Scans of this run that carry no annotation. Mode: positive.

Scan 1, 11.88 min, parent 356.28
peak_mz	Rel. Int.
227.118	1000
233.102	50
234.099	88
300.256	36
310.237	22
311.309	36
320.235	66
321.214	23
338.390	233
339.195	765
356.277	98

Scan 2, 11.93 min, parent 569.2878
peak_mz	Rel. Int.
135.045	278
159.144	41
173.118	45
265.143	160
283.167	75
285.171	493
325.198	517
327.234	223
457.255	69
497.216	101
551.438	62
552.403	63
560.303	1000
561.025	287

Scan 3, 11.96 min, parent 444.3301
peak_mz	Rel. Int.
121.064	311
133.086	536
147.080	50
165.091	493
177.112	109
209.117	249
227.127	83
233.189	179
271.153	69
277.215	303
315.179	1000
321.242	28
427.304	98

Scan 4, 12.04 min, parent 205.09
peak_mz	Rel. Int.
57.025	27
107.142	107
119.122	41
121.135	281
131.139	27
135.073	1000
145.139	82
149.132	897
161.118	47
163.156	419
164.035	25
177.222	212
188.164	74

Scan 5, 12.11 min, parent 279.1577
peak_mz	Rel. Int.
149.034	309
167.191	22
181.118	20
195.193	26
205.056	1000
221.231	27
223.164	44
243.287	34
261.243	272

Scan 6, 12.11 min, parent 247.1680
peak_mz	Rel. Int.
125.096	39
135.080	27
149.059	57
149.096	35
163.075	27
163.111	41
173.096	28
175.111	31
177.090	386
191.106	162
201.127	63
203.142	44
229.158	152
247.168	1000

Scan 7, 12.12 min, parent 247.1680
peak_mz	Rel. Int.
107.082	34
125.085	103
135.100	39
149.064	106
163.138	76
175.123	65
177.096	970
189.161	45
191.092	635
201.157	44
203.139	114
205.110	38
229.165	1000
247.169	92

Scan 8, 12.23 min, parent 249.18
peak_mz	Rel. Int.
109.093	96
135.167	178
149.115	124
151.099	140
161.111	377
163.151	95
165.173	201
175.153	178
176.172	448
179.166	251
193.108	310
203.185	93
221.270	99
231.208	1000

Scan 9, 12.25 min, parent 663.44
peak_mz	Rel. Int.
551.305	62
603.441	667
607.419	369
646.406	1000
647.167	36
654.983	41

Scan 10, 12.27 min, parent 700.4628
peak_mz	Rel. Int.
177.086	23
221.098	25
291.197	36
330.828	65
335.254	29
352.972	50
396.966	31
629.096	184
648.225	67
670.322	423
670.991	70
683.478	185
692.157	1000
693.071	23

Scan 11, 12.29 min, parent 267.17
peak_mz	Rel. Int.
98.979	83
109.090	39
123.116	30
151.138	23
155.005	217
165.167	28
191.187	22
209.201	88
211.051	1000
225.198	31
231.177	117
249.221	236

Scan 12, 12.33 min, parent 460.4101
peak_mz	Rel. Int.
140.112	123
321.304	281
347.356	60
348.312	1000
349.296	49
442.473	21
443.346	59

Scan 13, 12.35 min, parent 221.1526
peak_mz	Rel. Int.
133.064	49
135.080	49
137.059	39
147.080	117
149.096	79
151.075	192
161.096	36
165.054	51
165.091	113
175.111	68
179.106	61
193.122	56
203.142	82
221.153	1000

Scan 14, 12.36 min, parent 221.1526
peak_mz	Rel. Int.
81.028	46
99.045	117
123.124	78
133.072	137
137.083	131
147.114	66
149.096	360
151.060	400
163.184	85
165.076	746
175.226	54
177.137	224
179.093	70
203.121	1000

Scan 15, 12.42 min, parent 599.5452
peak_mz	Rel. Int.
140.096	52
348.263	60
460.412	580
486.478	104
487.453	1000
581.525	57
599.540	921

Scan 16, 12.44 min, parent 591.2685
peak_mz	Rel. Int.
461.233	62
462.328	23
519.180	116
519.970	42
573.417	550
574.412	806
582.276	1000
582.950	261

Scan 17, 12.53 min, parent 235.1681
peak_mz	Rel. Int.
97.101	42
123.044	55
137.059	81
147.080	61
149.059	41
151.075	238
161.096	92
165.090	298
175.111	62
179.106	142
193.122	58
207.174	45
217.158	95
235.168	1000

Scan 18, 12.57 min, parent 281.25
peak_mz	Rel. Int.
97.086	49
109.093	55
123.099	109
149.185	52
151.103	49
179.206	50
205.236	56
207.142	89
223.210	190
225.138	117
235.185	95
239.169	51
245.192	373
263.183	1000

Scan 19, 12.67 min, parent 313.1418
peak_mz	Rel. Int.
91.071	279
135.059	296
149.028	285
183.099	48
184.191	49
191.114	620
205.059	1000
239.023	154
253.154	34
257.121	77
277.254	54
284.295	225
285.279	120
295.250	231

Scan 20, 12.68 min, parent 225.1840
peak_mz	Rel. Int.
95.085	77
97.101	48
109.101	152
123.080	86
123.116	164
127.075	124
137.096	61
137.132	64
141.091	70
155.106	34
179.179	151
197.096	35
207.174	61
225.184	1000

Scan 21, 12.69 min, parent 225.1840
peak_mz	Rel. Int.
83.094	95
109.109	276
123.084	494
127.083	154
137.093	204
141.113	130
151.166	141
155.181	104
165.181	108
169.131	122
179.197	1000
189.220	172
197.155	71
207.164	970

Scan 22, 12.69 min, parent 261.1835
peak_mz	Rel. Int.
135.080	46
149.059	109
149.096	37
173.096	43
177.090	264
187.111	40
191.106	89
201.127	59
205.122	27
215.143	25
217.158	27
233.151	57
243.174	78
261.184	1000

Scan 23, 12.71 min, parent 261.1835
peak_mz	Rel. Int.
135.107	114
149.142	229
151.164	78
163.167	137
177.109	318
187.154	107
191.098	1000
201.156	131
203.173	173
205.165	255
215.198	86
217.248	96
233.161	113
243.185	910

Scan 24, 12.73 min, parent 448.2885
peak_mz	Rel. Int.
290.245	25
308.236	38
342.192	27
388.442	22
390.272	1000
393.133	30
403.287	48
430.288	104
431.333	104
439.759	149
440.484	31

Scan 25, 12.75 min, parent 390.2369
peak_mz	Rel. Int.
223.104	40
306.175	1000
307.126	155
362.254	51

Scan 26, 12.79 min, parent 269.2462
peak_mz	Rel. Int.
95.085	356
109.101	1000
111.116	319
123.116	854
127.111	315
135.117	252
137.132	575
147.080	315
149.132	447
151.148	277
163.148	397
191.179	532
233.226	408
269.246	700

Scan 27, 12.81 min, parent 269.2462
peak_mz	Rel. Int.
109.116	380
123.132	349
127.109	403
137.131	263
149.160	80
151.146	53
163.178	128
165.182	73
177.224	107
191.167	153
223.213	44
225.167	71
233.219	1000
251.209	538

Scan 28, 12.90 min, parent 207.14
peak_mz	Rel. Int.
57.034	156
105.136	25
119.133	70
131.167	72
135.151	116
137.120	603
147.138	191
148.094	25
149.143	309
149.920	31
179.181	220
189.222	1000
190.216	25

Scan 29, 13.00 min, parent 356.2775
peak_mz	Rel. Int.
227.106	1000
233.238	22
234.153	44
288.292	24
300.222	41
311.291	39
320.306	56
338.382	223
339.271	702

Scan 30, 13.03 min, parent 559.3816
peak_mz	Rel. Int.
93.069	32
119.049	47
121.064	678
133.085	666
135.080	48
147.080	334
149.095	101
163.111	50
165.090	352
177.111	87
177.127	57
209.117	58
233.189	1000
277.215	606

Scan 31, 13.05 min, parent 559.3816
peak_mz	Rel. Int.
133.003	135
177.056	144
235.158	112
255.120	123
277.204	622
321.334	272
359.207	84
447.223	1000
471.335	312
514.405	110
515.393	249
516.434	350
541.398	119
542.372	80

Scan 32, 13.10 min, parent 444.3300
peak_mz	Rel. Int.
121.064	320
133.085	535
147.080	66
165.090	477
177.112	94
209.117	234
227.127	67
233.189	172
271.153	62
277.215	288
315.179	1000
321.240	31
427.304	98

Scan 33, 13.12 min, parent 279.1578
peak_mz	Rel. Int.
57.007	22
149.057	266
195.149	37
205.045	1000
221.272	29
223.119	53
233.285	21
243.273	37
261.214	185

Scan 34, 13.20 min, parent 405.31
peak_mz	Rel. Int.
169.133	194
170.141	727
219.124	23
291.194	87
303.181	1000
321.191	78
375.250	540
405.308	926

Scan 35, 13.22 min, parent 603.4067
peak_mz	Rel. Int.
121.064	458
131.070	60
133.086	989
147.080	267
149.096	97
163.111	50
165.091	364
177.112	181
191.106	48
209.117	98
233.189	868
259.205	71
275.236	35
277.215	1000

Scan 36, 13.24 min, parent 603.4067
peak_mz	Rel. Int.
133.038	162
177.117	205
265.151	125
277.231	513
279.174	144
299.265	123
303.232	120
309.172	124
321.224	603
491.328	1000
515.370	493
558.470	135
559.459	335
585.358	141

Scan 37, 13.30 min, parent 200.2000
peak_mz	Rel. Int.
56.958	120
70.957	65
110.903	151
121.974	164
124.162	72
130.147	72
139.078	115
140.111	143
147.118	108
153.987	86
158.098	136
159.130	350
182.181	833
183.169	1000

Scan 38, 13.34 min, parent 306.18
peak_mz	Rel. Int.
91.054	16
92.057	10
212.237	16
213.240	38
222.123	34
223.107	23
306.180	1000

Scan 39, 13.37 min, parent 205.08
peak_mz	Rel. Int.
135.072	1000
145.069	21
147.145	82
149.116	795
161.208	135
163.161	421
175.223	27
176.134	23
177.206	436
187.179	383
188.201	56

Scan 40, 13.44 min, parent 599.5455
peak_mz	Rel. Int.
140.120	54
348.231	62
460.397	596
486.444	99
487.414	1000
582.275	31

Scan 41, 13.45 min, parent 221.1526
peak_mz	Rel. Int.
99.059	96
123.134	131
133.084	195
137.142	192
147.077	125
149.134	85
151.154	162
161.189	124
163.196	175
165.094	644
175.198	82
179.081	151
193.196	92
203.171	1000

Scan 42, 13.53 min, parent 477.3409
peak_mz	Rel. Int.
102.127	1000
109.101	20
123.116	21
308.156	20
364.257	35
432.321	34
459.342	34
477.348	155

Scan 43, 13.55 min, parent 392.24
peak_mz	Rel. Int.
306.180	132
307.183	426
308.186	554
309.170	13
364.249	30
374.242	38
392.243	1000

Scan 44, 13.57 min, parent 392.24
peak_mz	Rel. Int.
223.183	23
224.202	37
289.208	69
290.206	148
306.253	301
307.244	1000
308.195	989
309.164	142
363.379	50
364.273	55
373.402	21
374.274	890
374.957	47

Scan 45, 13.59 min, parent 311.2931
peak_mz	Rel. Int.
95.097	214
109.103	556
123.101	378
125.129	164
137.106	266
149.159	170
151.104	954
165.158	528
179.185	225
191.173	285
233.214	201
255.148	245
275.266	861
293.240	1000

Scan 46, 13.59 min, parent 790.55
peak_mz	Rel. Int.
95.085	37
97.101	25
109.101	33
133.085	112
227.200	1000
255.231	54
265.252	33
341.303	28
352.285	25
605.548	300

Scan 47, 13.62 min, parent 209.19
peak_mz	Rel. Int.
95.085	18
97.064	69
107.085	27
109.101	23
111.080	65
121.101	31
125.096	117
135.080	29
135.116	42
139.111	85
149.131	19
153.127	49
191.179	49
209.189	1000

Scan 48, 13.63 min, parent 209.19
peak_mz	Rel. Int.
83.098	34
97.118	47
111.146	41
121.095	444
135.091	119
139.176	87
149.065	226
151.180	100
153.067	85
163.126	113
167.045	178
173.194	21
181.203	43
191.145	1000

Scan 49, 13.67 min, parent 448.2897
peak_mz	Rel. Int.
342.103	30
390.260	1000
403.364	23
430.369	61
431.277	55
439.791	337
440.393	53

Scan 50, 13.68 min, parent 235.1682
peak_mz	Rel. Int.
95.085	28
97.101	23
135.080	33
137.059	39
147.080	43
151.075	154
161.096	48
165.091	204
175.111	32
179.106	85
193.122	32
207.173	23
217.158	79
235.169	1000

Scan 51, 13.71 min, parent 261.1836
peak_mz	Rel. Int.
135.061	108
139.165	40
149.069	193
163.156	104
177.141	350
187.147	104
191.135	1000
201.239	74
203.141	97
205.150	241
217.175	105
219.211	39
233.245	87
243.225	730

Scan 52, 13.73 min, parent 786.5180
peak_mz	Rel. Int.
227.219	231
726.603	23
769.000	135
769.639	1000

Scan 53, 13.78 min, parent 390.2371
peak_mz	Rel. Int.
223.119	39
306.211	1000
307.156	170
362.265	56

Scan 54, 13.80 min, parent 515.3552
peak_mz	Rel. Int.
133.041	86
177.110	78
209.092	46
221.114	39
277.206	169
279.132	45
303.236	38
315.189	54
321.233	324
359.198	36
403.214	1000
409.183	33
427.291	68
471.353	57

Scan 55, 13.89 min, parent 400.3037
peak_mz	Rel. Int.
98.983	102
101.095	87
121.064	220
133.085	164
140.969	58
143.010	182
165.090	313
199.072	713
200.076	270
209.115	95
271.153	1000
300.163	144

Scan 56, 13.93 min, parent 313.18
peak_mz	Rel. Int.
135.080	23
149.041	56
163.186	25
183.146	28
184.056	29
191.068	1000
257.104	60
267.315	23
284.262	98
285.268	95
295.223	156

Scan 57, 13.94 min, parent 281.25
peak_mz	Rel. Int.
109.145	62
123.137	62
151.127	102
169.147	58
205.200	104
206.096	109
207.125	372
211.238	43
223.202	137
225.174	79
235.212	111
239.272	44
245.258	310
263.235	1000

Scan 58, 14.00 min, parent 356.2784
peak_mz	Rel. Int.
227.068	1000
268.202	118
288.186	21
300.198	31
311.197	30
320.314	72
321.386	22
338.333	182
339.235	814
356.283	108

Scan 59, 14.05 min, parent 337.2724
peak_mz	Rel. Int.
95.085	182
109.101	469
121.101	196
123.116	305
125.096	207
135.116	189
149.132	206
151.148	363
179.142	174
191.179	753
281.129	214
301.251	271
319.262	575
337.272	1000

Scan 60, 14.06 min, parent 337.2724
peak_mz	Rel. Int.
109.133	72
125.084	53
177.208	96
191.171	109
195.226	50
209.129	100
223.284	50
251.197	86
277.294	54
281.152	148
301.281	271
302.303	56
319.314	1000
320.337	157

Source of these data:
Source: Homo sapiens
Mass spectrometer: LTQ Orbitrap Velos
Run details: material: primary human microvascular endothelial cells; time: 0 h; treatment: icMERS-CoV infection; extract: MPLEx chloroform phase (lipids); method: lipidomics, positive mode, HSS T3 column, LTQ Orbitrap Velos
Dataset: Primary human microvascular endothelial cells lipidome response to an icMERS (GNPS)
